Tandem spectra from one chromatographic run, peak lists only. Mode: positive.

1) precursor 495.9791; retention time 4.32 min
Peak m/z, rel. int.
133.092, 100
89.064, 93
87.048, 34
177.119, 30
137.066, 25
155.076, 18
111.049, 18
113.064, 12
95.052, 10
134.098, 9

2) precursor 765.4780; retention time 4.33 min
Peak m/z, rel. int.
133.092, 100
89.063, 58
177.120, 44
155.077, 12
87.048, 11
175.105, 11
113.064, 9
137.065, 9
221.148, 8
134.096, 7

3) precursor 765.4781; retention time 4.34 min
Peak m/z, rel. int.
133.092, 100
89.064, 56
177.120, 43
87.047, 12
137.066, 10
155.078, 9
175.105, 9
131.076, 9
221.148, 8
111.049, 8

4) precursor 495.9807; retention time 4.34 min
Peak m/z, rel. int.
89.064, 100
133.092, 74
87.048, 22
177.121, 19
91.050, 15
111.049, 14
137.067, 11
81.039, 9
73.031, 8
83.053, 8

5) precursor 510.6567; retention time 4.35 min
Peak m/z, rel. int.
133.091, 100
89.064, 88
87.047, 24
137.066, 20
177.119, 18
111.049, 16
155.076, 15
99.047, 12
113.064, 11
134.094, 10

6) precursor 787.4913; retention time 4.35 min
Peak m/z, rel. int.
133.092, 100
89.063, 47
177.120, 41
155.078, 12
87.047, 11
221.149, 9
131.076, 9
175.105, 8
331.188, 8
287.163, 7

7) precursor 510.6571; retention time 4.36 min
Peak m/z, rel. int.
89.063, 100
133.092, 93
87.048, 29
177.119, 21
137.066, 15
99.046, 14
113.065, 14
155.078, 13
111.048, 13
175.106, 10

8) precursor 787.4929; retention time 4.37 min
Peak m/z, rel. int.
133.092, 100
89.063, 56
177.120, 39
87.048, 14
155.077, 10
175.104, 9
131.076, 9
134.096, 8
221.147, 7
111.049, 7

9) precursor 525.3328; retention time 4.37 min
Peak m/z, rel. int.
133.092, 100
89.063, 89
177.120, 27
87.047, 27
111.049, 18
137.066, 17
155.077, 11
134.096, 8
90.066, 6
95.053, 5

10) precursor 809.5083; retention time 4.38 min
Peak m/z, rel. int.
133.092, 100
89.064, 51
177.121, 39
87.049, 13
221.150, 11
155.078, 11
131.076, 9
175.106, 8
375.218, 8
806.975, 8

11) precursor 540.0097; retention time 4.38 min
Peak m/z, rel. int.
133.091, 100
89.064, 99
177.120, 35
87.049, 20
137.065, 16
111.049, 15
155.077, 13
134.096, 11
90.066, 10
83.052, 8

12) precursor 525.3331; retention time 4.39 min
Peak m/z, rel. int.
89.063, 100
133.093, 82
177.120, 27
87.048, 20
155.079, 11
95.052, 9
111.049, 9
137.065, 9
131.076, 9
91.051, 8

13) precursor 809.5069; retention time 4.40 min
Peak m/z, rel. int.
133.092, 100
89.064, 49
177.120, 41
87.047, 11
134.095, 9
221.148, 9
155.077, 8
131.076, 8
331.191, 7
175.104, 7

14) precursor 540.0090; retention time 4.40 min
Peak m/z, rel. int.
133.092, 100
89.064, 81
177.119, 33
87.047, 20
137.067, 18
113.064, 16
111.050, 15
95.053, 10
155.078, 10
134.095, 8

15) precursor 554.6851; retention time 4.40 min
Peak m/z, rel. int.
133.092, 100
89.064, 89
177.120, 37
111.049, 23
87.048, 22
155.078, 16
137.066, 15
131.077, 12
95.053, 9
134.096, 8

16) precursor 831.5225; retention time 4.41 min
Peak m/z, rel. int.
133.092, 100
89.064, 53
177.121, 35
221.148, 11
175.105, 10
155.077, 9
87.047, 8
131.076, 7
137.068, 7
134.095, 7

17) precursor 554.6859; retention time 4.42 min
Peak m/z, rel. int.
133.092, 100
89.063, 81
177.121, 27
87.048, 23
137.067, 16
155.076, 15
111.049, 12
113.065, 11
134.096, 10
199.108, 10

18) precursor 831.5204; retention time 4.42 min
Peak m/z, rel. int.
133.092, 100
89.064, 53
177.121, 46
87.048, 13
134.095, 9
131.077, 9
155.078, 8
175.104, 8
221.149, 7
375.218, 7

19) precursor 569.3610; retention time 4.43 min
Peak m/z, rel. int.
133.092, 100
89.064, 93
177.121, 30
87.048, 25
155.078, 17
113.064, 14
134.095, 10
287.161, 8
137.067, 8
243.134, 7

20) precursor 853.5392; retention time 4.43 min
Peak m/z, rel. int.
133.092, 100
89.063, 46
177.121, 43
87.047, 11
175.105, 10
155.078, 9
221.148, 9
131.076, 8
134.094, 7
113.066, 6

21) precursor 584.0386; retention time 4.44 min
Peak m/z, rel. int.
133.092, 100
89.064, 89
177.120, 42
87.049, 23
155.076, 21
134.097, 15
95.053, 14
111.048, 13
137.066, 11
99.050, 10

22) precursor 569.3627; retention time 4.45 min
Peak m/z, rel. int.
133.092, 100
89.063, 75
177.121, 32
87.047, 21
111.049, 10
137.064, 10
113.065, 9
134.095, 8
155.077, 8
124.087, 8

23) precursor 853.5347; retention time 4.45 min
Peak m/z, rel. int.
133.092, 100
89.063, 49
177.120, 46
175.105, 11
87.048, 11
131.077, 10
221.149, 8
327.216, 7
375.220, 6
155.077, 6

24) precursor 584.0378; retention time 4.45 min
Peak m/z, rel. int.
133.092, 100
89.063, 76
177.119, 34
87.048, 17
137.064, 13
111.049, 11
134.094, 10
113.064, 9
131.076, 9
155.079, 9

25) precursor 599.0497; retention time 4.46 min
Peak m/z, rel. int.
89.064, 100
133.092, 93
177.119, 39
87.048, 26
134.097, 16
155.078, 13
111.049, 11
113.066, 8
137.068, 8
83.051, 8

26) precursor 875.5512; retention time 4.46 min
Peak m/z, rel. int.
133.092, 100
89.063, 54
177.120, 45
87.047, 10
221.150, 9
137.066, 8
134.096, 8
131.076, 8
175.105, 7
155.078, 7

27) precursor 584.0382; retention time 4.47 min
Peak m/z, rel. int.
133.092, 100
89.064, 74
177.121, 29
87.049, 17
155.078, 11
137.066, 9
111.048, 8
99.048, 7
102.073, 7
91.052, 7

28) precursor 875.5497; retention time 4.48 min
Peak m/z, rel. int.
133.092, 100
89.064, 50
177.120, 43
87.048, 14
134.096, 9
131.076, 9
175.106, 8
137.066, 6
221.149, 6
415.274, 5

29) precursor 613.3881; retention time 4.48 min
Peak m/z, rel. int.
133.093, 100
89.064, 77
177.120, 30
87.047, 16
111.050, 14
155.079, 13
137.066, 12
95.054, 11
113.064, 7
81.038, 7

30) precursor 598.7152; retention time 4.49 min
Peak m/z, rel. int.
133.092, 100
89.064, 81
177.120, 31
87.047, 22
155.079, 13
111.047, 10
113.063, 9
134.095, 7
131.077, 7
178.124, 7

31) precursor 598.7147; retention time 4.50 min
Peak m/z, rel. int.
133.092, 100
89.064, 91
177.121, 30
87.048, 18
137.066, 15
155.077, 11
113.065, 9
131.076, 9
111.049, 8
221.146, 8

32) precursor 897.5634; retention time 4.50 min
Peak m/z, rel. int.
133.092, 100
177.121, 45
89.063, 45
87.048, 12
175.105, 11
221.149, 10
134.096, 9
131.077, 8
113.065, 6
155.077, 6

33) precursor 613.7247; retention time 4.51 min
Peak m/z, rel. int.
133.092, 100
89.063, 74
177.120, 24
87.047, 21
155.077, 13
99.048, 10
137.067, 10
175.106, 9
124.086, 9
131.075, 8

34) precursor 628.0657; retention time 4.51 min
Peak m/z, rel. int.
133.092, 100
89.063, 57
177.121, 34
155.077, 12
87.048, 11
113.063, 10
221.146, 9
117.096, 9
175.105, 7
111.080, 6

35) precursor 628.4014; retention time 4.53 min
Peak m/z, rel. int.
133.092, 100
89.064, 68
177.121, 28
111.049, 12
99.048, 12
87.048, 10
155.080, 9
134.097, 9
137.066, 8
113.064, 8

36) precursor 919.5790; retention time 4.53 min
Peak m/z, rel. int.
133.093, 100
177.121, 48
89.064, 44
221.147, 14
175.103, 11
87.048, 9
327.218, 8
137.065, 7
155.077, 7
131.077, 7

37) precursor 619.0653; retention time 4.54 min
Peak m/z, rel. int.
133.092, 100
89.064, 79
177.119, 52
540.026, 39
558.040, 14
476.015, 13
456.015, 12
99.048, 12
124.087, 12
569.340, 11

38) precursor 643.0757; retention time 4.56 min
Peak m/z, rel. int.
133.093, 100
89.064, 65
87.048, 30
177.120, 29
137.066, 13
134.096, 11
111.049, 8
283.185, 8
155.080, 7
175.104, 7

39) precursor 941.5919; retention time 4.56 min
Peak m/z, rel. int.
133.092, 100
89.063, 35
177.121, 30
131.077, 10
221.149, 10
371.242, 9
129.108, 7
265.176, 6
120.087, 6
415.271, 6

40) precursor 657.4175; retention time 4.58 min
Peak m/z, rel. int.
89.064, 100
133.093, 94
177.120, 45
87.047, 23
221.149, 13
102.073, 12
155.079, 10
131.078, 10
111.049, 10
181.092, 9

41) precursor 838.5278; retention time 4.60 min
Peak m/z, rel. int.
133.092, 100
89.063, 46
177.120, 45
95.053, 12
87.048, 10
155.079, 10
371.243, 10
219.131, 10
283.193, 9
239.159, 8

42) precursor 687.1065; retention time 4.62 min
Peak m/z, rel. int.
133.092, 100
89.064, 70
177.121, 37
87.048, 20
111.048, 13
131.075, 9
175.101, 9
91.050, 8
155.079, 7
90.068, 6

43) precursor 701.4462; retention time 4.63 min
Peak m/z, rel. int.
133.092, 100
89.063, 73
177.121, 36
134.097, 10
87.049, 10
221.150, 9
111.049, 7
137.066, 7
120.085, 5
287.163, 5

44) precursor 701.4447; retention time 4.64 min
Peak m/z, rel. int.
133.091, 100
89.064, 58
177.120, 28
155.079, 12
137.065, 11
87.047, 11
111.048, 9
113.065, 8
327.210, 8
124.089, 8

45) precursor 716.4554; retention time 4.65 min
Peak m/z, rel. int.
133.092, 100
89.064, 74
177.122, 41
87.048, 14
221.150, 11
134.096, 8
131.077, 8
137.066, 7
327.217, 7
155.106, 6

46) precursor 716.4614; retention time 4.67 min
Peak m/z, rel. int.
133.092, 100
89.063, 67
177.120, 34
87.048, 18
113.066, 10
134.095, 9
221.151, 9
155.075, 7
73.032, 6
117.096, 5

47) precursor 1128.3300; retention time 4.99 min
Peak m/z, rel. int.
120.088, 100
129.109, 81
86.101, 80
136.083, 79
110.078, 43
226.169, 40
84.085, 39
84.049, 34
70.069, 29
101.077, 22

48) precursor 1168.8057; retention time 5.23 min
Peak m/z, rel. int.
120.088, 100
136.084, 91
129.110, 86
86.101, 77
110.078, 40
84.086, 33
226.169, 32
84.049, 26
698.159, 22
101.077, 20

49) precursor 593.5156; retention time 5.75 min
Peak m/z, rel. int.
279.251, 100
280.254, 23
297.263, 22
113.104, 12
261.240, 9
133.108, 8
133.096, 8
298.267, 7
277.234, 6
149.143, 6

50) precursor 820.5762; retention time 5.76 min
Peak m/z, rel. int.
133.096, 100
323.281, 72
89.066, 48
177.125, 40
321.263, 35
279.250, 14
324.284, 13
171.151, 13
129.112, 12
221.154, 11

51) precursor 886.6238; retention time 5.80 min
Peak m/z, rel. int.
323.280, 100
133.095, 95
177.124, 45
89.066, 42
321.264, 39
324.282, 21
279.251, 17
283.198, 11
327.225, 11
287.168, 10

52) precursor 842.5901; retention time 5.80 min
Peak m/z, rel. int.
323.280, 100
133.095, 100
177.124, 46
89.066, 38
321.263, 32
324.284, 24
279.251, 22
87.050, 13
137.069, 12
277.235, 11

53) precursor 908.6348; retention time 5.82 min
Peak m/z, rel. int.
323.280, 100
133.095, 70
177.124, 37
321.264, 36
89.065, 32
324.284, 23
279.251, 21
221.155, 10
87.050, 10
375.227, 10

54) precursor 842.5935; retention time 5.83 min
Peak m/z, rel. int.
323.280, 100
133.095, 83
321.265, 42
89.066, 38
177.124, 37
324.283, 20
279.252, 19
277.235, 11
259.225, 11
131.080, 10

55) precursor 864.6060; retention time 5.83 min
Peak m/z, rel. int.
323.281, 100
133.095, 83
321.265, 41
177.125, 39
89.066, 39
324.284, 24
279.251, 19
87.050, 14
277.236, 14
331.198, 11

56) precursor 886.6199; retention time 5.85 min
Peak m/z, rel. int.
323.281, 100
133.095, 96
321.264, 53
177.125, 44
89.065, 38
324.284, 20
279.253, 18
303.252, 14
259.222, 13
277.236, 13

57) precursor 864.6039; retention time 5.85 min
Peak m/z, rel. int.
133.095, 100
323.281, 79
321.265, 69
89.065, 43
177.125, 42
324.285, 21
303.253, 19
277.235, 19
279.252, 16
221.155, 13

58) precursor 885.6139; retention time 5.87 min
Peak m/z, rel. int.
133.095, 100
321.263, 74
323.280, 68
89.065, 47
177.125, 44
277.235, 23
303.252, 21
322.267, 18
259.223, 14
324.284, 14

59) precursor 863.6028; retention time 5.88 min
Peak m/z, rel. int.
133.095, 100
321.265, 76
323.280, 52
89.065, 49
177.125, 42
277.235, 21
259.223, 19
303.252, 19
322.269, 16
87.050, 12

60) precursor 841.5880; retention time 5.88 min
Peak m/z, rel. int.
133.095, 100
321.265, 76
89.066, 54
177.124, 46
323.280, 39
277.233, 23
259.223, 22
303.252, 20
322.269, 15
87.050, 12

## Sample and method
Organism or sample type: Leptospira
Mass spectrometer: maXis
Preparation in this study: Leptospira cultures in EMJH or MM extracted from different culture volumes; C18 reversed-phase UHPLC, Bruker maXis Impact, positive-mode LC-MS/MS.
Study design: Leptospira were grown in two media, EMJH and a minimal medium (MM), and extracted at different culture volumes to optimize extraction. Metabolite profiles are compared across media and volumes, with blank injections as controls.
Method: C18 RP-UHPLC, maXis Impact, positive mode
Medium: EMJH
Extract: 10 mL culture volume extracted
